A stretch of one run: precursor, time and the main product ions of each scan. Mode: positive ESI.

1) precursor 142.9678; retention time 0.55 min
mass=83.933, height=6
mass=99.021, height=6
mass=112.023, height=43
mass=113.032, height=100
mass=114.035, height=18
mass=126.040, height=30

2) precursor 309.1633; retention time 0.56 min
mass=129.027, height=20
mass=169.053, height=7
mass=181.051, height=100
mass=182.056, height=12
mass=220.040, height=13
mass=225.077, height=91
mass=231.067, height=55
mass=232.070, height=7
mass=242.058, height=12
mass=260.070, height=22
mass=274.049, height=6
mass=275.053, height=16
mass=275.092, height=89
mass=276.095, height=12

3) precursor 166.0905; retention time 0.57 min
mass=84.082, height=4
mass=91.055, height=12
mass=93.074, height=6
mass=102.045, height=3
mass=103.055, height=100
mass=104.060, height=6
mass=108.050, height=4
mass=115.056, height=3
mass=117.059, height=9
mass=118.068, height=3
mass=119.073, height=6
mass=120.082, height=89
mass=121.080, height=8
mass=148.074, height=3

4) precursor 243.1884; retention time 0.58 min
mass=84.079, height=9
mass=95.062, height=7
mass=102.092, height=15
mass=131.058, height=6
mass=145.050, height=8
mass=170.062, height=36
mass=179.059, height=11
mass=196.058, height=8
mass=197.032, height=7
mass=197.073, height=100
mass=198.076, height=12
mass=202.107, height=7
mass=215.082, height=47
mass=216.087, height=10

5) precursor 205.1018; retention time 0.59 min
mass=91.055, height=14
mass=115.056, height=39
mass=117.060, height=21
mass=118.067, height=100
mass=130.066, height=40
mass=132.082, height=23
mass=142.068, height=37
mass=143.074, height=48
mass=144.083, height=44
mass=146.062, height=58
mass=155.065, height=11
mass=159.092, height=11
mass=170.061, height=26
mass=178.053, height=44

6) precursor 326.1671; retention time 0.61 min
mass=107.050, height=22
mass=120.080, height=7
mass=136.063, height=6
mass=148.065, height=30
mass=171.068, height=7
mass=182.976, height=5
mass=189.019, height=6
mass=192.116, height=6
mass=202.111, height=12
mass=204.123, height=6
mass=218.081, height=5
mass=220.121, height=100
mass=221.123, height=16
mass=224.999, height=5

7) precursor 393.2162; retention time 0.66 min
mass=136.076, height=10
mass=138.064, height=7
mass=144.080, height=10
mass=150.022, height=9
mass=150.973, height=8
mass=153.019, height=35
mass=180.047, height=11
mass=195.061, height=10
mass=205.054, height=9
mass=223.061, height=100
mass=224.064, height=8
mass=247.067, height=11
mass=261.140, height=8
mass=275.045, height=8

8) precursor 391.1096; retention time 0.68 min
mass=127.038, height=9
mass=139.040, height=10
mass=149.023, height=12
mass=153.018, height=41
mass=165.055, height=10
mass=179.036, height=9
mass=181.055, height=9
mass=191.073, height=8
mass=209.048, height=11
mass=223.061, height=100
mass=224.062, height=20
mass=247.064, height=14
mass=275.058, height=17
mass=303.042, height=8

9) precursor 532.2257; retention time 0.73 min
mass=231.068, height=14
mass=263.074, height=6
mass=265.089, height=10
mass=275.090, height=10
mass=276.096, height=6
mass=297.112, height=6
mass=325.067, height=7
mass=325.102, height=9
mass=342.109, height=6
mass=351.078, height=7
mass=428.147, height=7
mass=458.123, height=10
mass=473.146, height=100
mass=474.147, height=20

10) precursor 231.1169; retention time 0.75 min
mass=117.061, height=14
mass=130.066, height=30
mass=132.078, height=13
mass=143.074, height=100
mass=144.083, height=22
mass=146.061, height=12
mass=154.067, height=40
mass=156.082, height=38
mass=158.098, height=99
mass=159.101, height=23
mass=167.079, height=13
mass=168.082, height=57
mass=169.087, height=12
mass=170.066, height=12

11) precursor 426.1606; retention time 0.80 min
mass=139.039, height=7
mass=149.060, height=13
mass=242.080, height=15
mass=243.092, height=7
mass=254.080, height=19
mass=259.082, height=11
mass=260.094, height=17
mass=272.093, height=22
mass=273.100, height=8
mass=285.099, height=11
mass=390.130, height=13
mass=408.149, height=44
mass=409.147, height=15
mass=426.158, height=100

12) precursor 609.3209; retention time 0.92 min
mass=89.064, height=27
mass=128.074, height=28
mass=165.058, height=27
mass=245.085, height=27
mass=249.066, height=27
mass=288.140, height=34
mass=303.050, height=100
mass=304.060, height=30
mass=606.235, height=27

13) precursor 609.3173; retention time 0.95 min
mass=303.050, height=100
mass=304.054, height=13

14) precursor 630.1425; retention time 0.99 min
mass=158.996, height=10
mass=185.048, height=8
mass=219.018, height=31
mass=237.032, height=14
mass=303.049, height=99
mass=304.054, height=22
mass=324.026, height=22
mass=325.030, height=26
mass=331.102, height=100
mass=377.022, height=22
mass=395.026, height=31
mass=419.027, height=15
mass=503.050, height=21
mass=504.039, height=8

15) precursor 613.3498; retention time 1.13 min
mass=107.048, height=4
mass=141.099, height=4
mass=303.050, height=37
mass=304.053, height=14
mass=358.997, height=4
mass=407.043, height=4
mass=558.018, height=5
mass=571.250, height=4
mass=611.338, height=4
mass=613.341, height=100

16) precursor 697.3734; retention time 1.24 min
mass=622.029, height=100

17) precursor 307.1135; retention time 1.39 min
mass=140.050, height=3
mass=142.066, height=2
mass=188.075, height=6
mass=233.110, height=3
mass=261.104, height=100
mass=262.108, height=14
mass=307.110, height=22

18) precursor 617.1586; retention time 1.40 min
mass=289.946, height=14
mass=308.029, height=17
mass=309.047, height=16
mass=331.098, height=62
mass=339.219, height=12
mass=391.970, height=13
mass=393.975, height=18
mass=415.980, height=12
mass=455.987, height=21
mass=475.991, height=37
mass=477.989, height=35
mass=540.006, height=100
mass=558.013, height=50
mass=602.013, height=16

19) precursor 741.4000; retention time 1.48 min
mass=319.512, height=49
mass=432.578, height=52
mass=622.037, height=100

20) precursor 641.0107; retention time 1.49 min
mass=204.974, height=6
mass=206.970, height=8
mass=418.958, height=5
mass=455.986, height=16
mass=538.022, height=7
mass=540.008, height=7
mass=582.010, height=11
mass=602.022, height=100
mass=602.960, height=5
mass=604.023, height=5
mass=617.976, height=6
mass=619.968, height=7
mass=637.978, height=8
mass=639.295, height=9

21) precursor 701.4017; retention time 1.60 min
mass=147.083, height=4
mass=181.051, height=5
mass=198.076, height=4
mass=540.010, height=4
mass=602.029, height=5
mass=622.025, height=12
mass=644.009, height=25
mass=698.340, height=4
mass=701.397, height=100

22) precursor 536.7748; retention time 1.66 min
mass=112.075, height=47
mass=113.080, height=6
mass=145.056, height=7
mass=157.106, height=8
mass=161.135, height=8
mass=253.193, height=11
mass=255.211, height=10
mass=414.337, height=37
mass=415.337, height=16
mass=479.134, height=8
mass=527.764, height=100
mass=528.264, height=52
mass=528.760, height=18
mass=529.271, height=8

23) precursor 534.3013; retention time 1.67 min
mass=107.086, height=8
mass=112.076, height=70
mass=115.043, height=11
mass=127.040, height=8
mass=145.050, height=7
mass=161.136, height=9
mass=253.199, height=12
mass=329.089, height=11
mass=414.337, height=50
mass=415.341, height=15
mass=526.754, height=8
mass=527.766, height=100
mass=528.269, height=59
mass=528.765, height=22

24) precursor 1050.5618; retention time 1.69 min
mass=115.037, height=4
mass=273.225, height=7
mass=414.331, height=4
mass=576.394, height=4
mass=622.016, height=14
mass=1030.501, height=6
mass=1032.541, height=100
mass=1033.543, height=55
mass=1034.557, height=23
mass=1035.552, height=9

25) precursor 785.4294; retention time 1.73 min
mass=168.056, height=81
mass=273.105, height=82
mass=475.123, height=100
mass=521.069, height=77
mass=583.467, height=89
mass=622.045, height=95

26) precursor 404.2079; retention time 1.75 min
mass=146.061, height=16
mass=172.064, height=19
mass=175.048, height=18
mass=177.051, height=17
mass=193.074, height=100
mass=261.106, height=37
mass=305.166, height=27
mass=335.102, height=18
mass=337.203, height=24
mass=338.126, height=37
mass=341.236, height=17
mass=347.166, height=20
mass=348.170, height=20
mass=394.204, height=16

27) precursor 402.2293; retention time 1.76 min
mass=113.962, height=15
mass=115.960, height=44
mass=131.976, height=21
mass=133.970, height=100
mass=140.998, height=16
mass=151.987, height=19
mass=245.930, height=15
mass=247.935, height=23
mass=261.106, height=24
mass=287.950, height=14
mass=333.934, height=18
mass=339.227, height=15
mass=373.964, height=17
mass=375.195, height=14

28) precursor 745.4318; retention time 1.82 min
mass=337.208, height=4
mass=468.860, height=4
mass=705.986, height=4
mass=745.421, height=100

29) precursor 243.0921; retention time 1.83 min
mass=103.052, height=9
mass=118.064, height=9
mass=130.066, height=12
mass=145.077, height=33
mass=157.063, height=9
mass=170.071, height=31
mass=171.079, height=13
mass=172.089, height=100
mass=173.092, height=9
mass=198.067, height=59
mass=199.068, height=9
mass=200.080, height=8
mass=216.078, height=75
mass=217.083, height=13

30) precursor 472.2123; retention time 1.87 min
mass=110.072, height=21
mass=139.045, height=5
mass=161.092, height=5
mass=178.099, height=58
mass=184.107, height=16
mass=196.108, height=100
mass=197.112, height=20
mass=205.042, height=5
mass=272.111, height=5
mass=287.197, height=5
mass=293.180, height=4
mass=337.209, height=5
mass=454.201, height=5
mass=472.206, height=17

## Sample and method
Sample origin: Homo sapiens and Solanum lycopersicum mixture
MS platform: maXis
Preparation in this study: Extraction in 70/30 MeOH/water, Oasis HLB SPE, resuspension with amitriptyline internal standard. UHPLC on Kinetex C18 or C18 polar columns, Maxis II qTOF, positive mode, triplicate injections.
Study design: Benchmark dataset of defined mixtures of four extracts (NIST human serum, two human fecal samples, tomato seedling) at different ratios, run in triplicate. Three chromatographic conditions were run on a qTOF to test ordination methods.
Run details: serum percent: 0; extract: 70/30 methanol/water, SPE Oasis HLB; material: mixture of human serum (NIST SRM 1950), human fecal extracts and tomato seedling extract
Project: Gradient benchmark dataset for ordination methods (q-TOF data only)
